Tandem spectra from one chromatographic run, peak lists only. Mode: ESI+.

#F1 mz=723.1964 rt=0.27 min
strong (>30%): 381.080
medium (5-30%): 383.080 382.084
weak (<5%): 384.083

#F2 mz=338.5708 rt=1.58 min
strong (>30%): 147.043 119.050
medium (5-30%): 247.058 203.034 163.036 148.048 135.047
weak (<5%): 177.056

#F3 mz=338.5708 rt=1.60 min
strong (>30%): 147.044
medium (5-30%): 215.030 197.015 179.035 148.048 123.046 119.049

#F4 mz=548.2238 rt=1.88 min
strong (>30%): 287.111
medium (5-30%): 405.144 321.086 288.114 185.043
weak (<5%): 423.155 322.091 303.076 284.102 237.028 219.019 145.050 127.039 125.057

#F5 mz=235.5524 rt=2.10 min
strong (>30%): 163.039 135.044
medium (5-30%): 203.023 189.005 187.021 185.012 167.004 164.042 161.012 145.032 143.001 124.993 117.034 89.040

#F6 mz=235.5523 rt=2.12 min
strong (>30%): 163.040 135.044
medium (5-30%): 231.020 203.022 189.010 187.032 170.998 164.042 161.013 145.031 143.001 124.990 117.033 89.037

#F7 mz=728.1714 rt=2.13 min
strong (>30%): 377.086 163.039
medium (5-30%): 378.089 374.076 355.104 164.043
weak (<5%): 585.114 551.125 429.073 411.061 379.092 359.075 356.107 215.053

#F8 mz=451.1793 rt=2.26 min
strong (>30%): 451.178 287.055
medium (5-30%): 449.169 288.059 163.038
weak (<5%): 347.099 289.058 252.984 243.081

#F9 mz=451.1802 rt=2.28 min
strong (>30%): 451.179 287.056
medium (5-30%): 288.061 163.040
weak (<5%): 449.168 289.063 273.030 251.975 135.041

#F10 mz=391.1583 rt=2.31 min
strong (>30%): 391.158 230.081
medium (5-30%): 231.081 191.142 177.057 163.041 153.088
weak (<5%): 389.181 255.028

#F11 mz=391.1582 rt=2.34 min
strong (>30%): 391.159 230.079
medium (5-30%): 231.083 209.152 191.144 177.056
weak (<5%): 173.130 163.037 153.093 147.119 145.026 109.064

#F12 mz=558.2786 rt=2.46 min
strong (>30%): 344.183 197.129 187.110 169.134
medium (5-30%): 345.185 312.157 247.131 215.104 198.131 170.138 148.059 70.066
weak (<5%): 346.191 248.133

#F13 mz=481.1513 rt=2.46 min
strong (>30%): 481.152 374.106 347.094
medium (5-30%): 363.093 348.100 145.048
weak (<5%): 375.112 349.061 318.093 185.044 158.994 137.024 127.038 116.048

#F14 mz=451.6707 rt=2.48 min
strong (>30%): 287.057
medium (5-30%): 390.071 381.070 288.060 279.042 237.029 116.049
weak (<5%): 408.076 363.057 343.147 209.154 177.009 167.142 158.996

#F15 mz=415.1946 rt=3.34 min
strong (>30%): 415.194 287.055
medium (5-30%): 413.179
weak (<5%): 412.200 369.190 288.056 253.148 251.122 149.058 127.042

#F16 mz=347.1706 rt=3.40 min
strong (>30%): 165.090 137.095
medium (5-30%): 138.098 137.062 109.101
weak (<5%): 345.110 299.093 155.105 151.114 149.062 143.056 133.102 81.069 81.033

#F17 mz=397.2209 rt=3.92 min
strong (>30%): 397.221
medium (5-30%): 395.169 207.096
weak (<5%): 237.030 219.020 208.094 198.092 178.011 177.163 177.008 158.997 135.115 122.104 121.099

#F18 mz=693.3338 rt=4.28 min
strong (>30%): 185.118
medium (5-30%): 399.197 186.119 167.108
weak (<5%): 415.153 396.690 396.185 373.137 341.114 327.150 287.058 204.063 171.139 121.099

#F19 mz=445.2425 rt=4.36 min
strong (>30%): 445.242
medium (5-30%): 443.203 287.056
weak (<5%): 442.255 299.151 288.060 287.130 281.141 245.112 189.166 121.102

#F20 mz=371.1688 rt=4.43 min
strong (>30%): 207.102 151.039
medium (5-30%): 208.107 189.091 152.042 133.028
weak (<5%): 371.168 191.141 190.097 165.057 147.115 133.101 131.085 105.070

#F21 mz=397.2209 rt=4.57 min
strong (>30%): 395.205
medium (5-30%): 397.218
weak (<5%): 233.149 233.116 221.156 201.034 161.129 147.117 133.102

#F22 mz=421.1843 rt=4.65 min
strong (>30%): 259.131
medium (5-30%): 421.184 260.135 257.081 153.019
weak (<5%): 259.077 258.082 237.032 185.039 167.072 131.049

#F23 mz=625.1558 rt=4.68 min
strong (>30%): 622.029
medium (5-30%): 623.032 540.006 317.066 147.044
weak (<5%): 558.015 541.009 477.990 475.993 455.990 413.978 393.971 291.086 148.047

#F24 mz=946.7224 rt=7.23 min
strong (>30%): 437.342 409.347 205.159
medium (5-30%): 473.363 456.357 455.352 438.345 427.358 410.351 249.185 207.175 203.180 189.164 187.148

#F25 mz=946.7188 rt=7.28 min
strong (>30%): 437.342 410.351 409.348 207.174 205.159
medium (5-30%): 473.363 455.353 438.346 427.358 313.254 249.186 206.162 203.180 189.164

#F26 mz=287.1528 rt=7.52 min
strong (>30%): 201.054 181.086 180.081
medium (5-30%): 287.157 198.116 197.104 173.061 171.043 151.099 143.052 135.045 115.055

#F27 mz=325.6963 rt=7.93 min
strong (>30%): 186.219
medium (5-30%): 185.211

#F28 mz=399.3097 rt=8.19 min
strong (>30%): 399.308
medium (5-30%): 231.077 175.015
weak (<5%): 287.136

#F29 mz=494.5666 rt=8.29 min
strong (>30%): 494.566 363.173
medium (5-30%): 420.240 419.236 364.179 308.112 307.110 251.048
weak (<5%): 441.218 184.067

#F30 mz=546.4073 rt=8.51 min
strong (>30%): 546.407
medium (5-30%): 319.229

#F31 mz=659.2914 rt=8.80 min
strong (>30%): 659.291
medium (5-30%): 583.247 365.107 203.056

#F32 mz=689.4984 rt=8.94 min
strong (>30%): 689.497
medium (5-30%): 687.479 353.226
weak (<5%): 687.372 575.491 409.258 393.223 337.271

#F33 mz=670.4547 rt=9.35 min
strong (>30%): 670.455
medium (5-30%): 667.409 576.511 575.506 447.299 389.256 337.276 277.215 235.096
weak (<5%): 505.345 205.195 149.131 117.090 109.102

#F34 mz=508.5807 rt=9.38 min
strong (>30%): 508.582
weak (<5%): 365.100

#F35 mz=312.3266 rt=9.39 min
strong (>30%): 312.326
medium (5-30%): 88.076

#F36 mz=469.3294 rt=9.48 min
strong (>30%): 467.538 466.535
medium (5-30%): 469.327
weak (<5%): 191.108

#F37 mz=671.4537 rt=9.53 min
strong (>30%): 671.452 669.471
medium (5-30%): 575.503 391.209 335.215 335.183 227.128
weak (<5%): 668.447 576.506 547.401 397.223 337.281 336.183 189.113

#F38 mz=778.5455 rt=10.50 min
strong (>30%): 184.073
medium (5-30%): 778.536 615.499 597.487 338.277 337.274 336.262 335.259 261.222 185.076
weak (<5%): 616.505 263.238 121.102 95.085

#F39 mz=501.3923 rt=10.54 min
strong (>30%): 501.392
medium (5-30%): 219.137
weak (<5%): 499.380 365.109 220.140

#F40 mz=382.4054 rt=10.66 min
strong (>30%): 382.406
medium (5-30%): 130.122

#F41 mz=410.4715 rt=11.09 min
strong (>30%): 410.471
medium (5-30%): 242.251
weak (<5%): 214.216 186.183

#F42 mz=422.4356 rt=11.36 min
strong (>30%): 422.437
medium (5-30%): 365.110 203.046 185.042 170.156

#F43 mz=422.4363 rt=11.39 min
strong (>30%): 422.437
medium (5-30%): 365.109 256.260 228.234 203.051 201.204 200.202 170.154
weak (<5%): 366.115 229.236

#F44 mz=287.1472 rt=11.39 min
strong (>30%): 201.055 135.044
medium (5-30%): 238.885 233.899 230.887 228.896 210.881 202.057 173.060 171.042 143.048 136.045 116.971 115.054

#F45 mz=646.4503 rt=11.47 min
strong (>30%): 644.520 643.541 632.425 621.426 563.371 525.342 505.330 447.294 438.292 409.265 389.253 380.246 351.227 117.089

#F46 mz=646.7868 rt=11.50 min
strong (>30%): 621.418 587.464 563.355 506.335 505.326 467.808 447.295 423.271 409.266 389.251 380.248 365.217 365.104 117.094

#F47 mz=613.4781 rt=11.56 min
strong (>30%): 613.481
medium (5-30%): 611.885 611.507 611.466 599.487 329.238
weak (<5%): 610.494

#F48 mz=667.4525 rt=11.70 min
strong (>30%): 667.453
medium (5-30%): 665.514
weak (<5%): 651.441 505.331 496.334 475.288 467.309 447.295 438.791 438.290 417.241 409.262 389.255 186.125

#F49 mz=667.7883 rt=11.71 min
strong (>30%): 667.789
medium (5-30%): 665.515
weak (<5%): 563.372 525.347 505.334 496.327 467.313 447.295 438.286 409.271 389.243 380.247 371.236 351.229

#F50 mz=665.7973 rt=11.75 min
strong (>30%): 663.467 621.417 563.369 551.330 525.346 505.332 495.264 447.295 438.285 389.261 371.247 365.108 313.201 233.175

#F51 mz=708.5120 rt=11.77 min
strong (>30%): 664.458 663.454 608.393 607.393 552.332 551.328 495.266
medium (5-30%): 705.800 665.460 609.402 553.331 496.269 439.208 365.104

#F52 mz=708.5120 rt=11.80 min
strong (>30%): 664.456 663.454 608.395 607.392 552.332 551.329 495.267
medium (5-30%): 665.461 609.396 553.335 496.269 439.200
weak (<5%): 497.273 365.108

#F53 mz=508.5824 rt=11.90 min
strong (>30%): 508.582
weak (<5%): 506.557

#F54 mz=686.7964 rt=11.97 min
strong (>30%): 686.796 616.495 615.495
medium (5-30%): 617.502
weak (<5%): 559.508 481.311 475.285 447.294 438.791 438.294 409.267 394.245 389.252 90.978

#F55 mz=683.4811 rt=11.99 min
strong (>30%): 616.499 615.495
medium (5-30%): 617.503
weak (<5%): 618.508 616.416 563.371 525.353 496.833 447.298 438.290 429.287 389.247 380.247 90.974

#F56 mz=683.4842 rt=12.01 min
strong (>30%): 616.499 615.497
medium (5-30%): 617.504 467.310
weak (<5%): 681.443 679.460 563.372 505.332 447.296 438.288 389.254 351.225 117.088 90.976

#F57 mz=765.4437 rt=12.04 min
strong (>30%): 765.445
medium (5-30%): 763.487 763.431 637.478 487.220 465.236 323.195
weak (<5%): 641.513 638.487 595.474 488.228 466.238 431.193 101.070

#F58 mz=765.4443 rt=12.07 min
strong (>30%): 765.444
medium (5-30%): 595.472 487.220 465.237 323.197
weak (<5%): 763.487 638.478 637.484 596.481 488.220 466.249 335.254 324.202 170.979

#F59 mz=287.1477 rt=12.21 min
strong (>30%): 201.055 143.050 135.044
medium (5-30%): 251.913 235.895 230.891 228.893 210.884 202.058 173.057 171.043 159.045 136.048 115.054

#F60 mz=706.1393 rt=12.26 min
strong (>30%): 706.145 641.510
medium (5-30%): 704.537 703.539 642.518 534.339 438.779 389.255

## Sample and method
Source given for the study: food metagenome
MS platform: maXis
Study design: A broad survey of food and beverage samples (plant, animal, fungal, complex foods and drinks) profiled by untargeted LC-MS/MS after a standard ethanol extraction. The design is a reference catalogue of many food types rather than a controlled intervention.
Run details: setting: solid material, frozen; method: C18 reverse phase UHPLC, ESI positive, Bruker maXis impact HD; extract: ethanol-water (19:1); food category: food_source_plant; material: Peach_raw
Project: GFOP - Food - Beverage - Data set 1
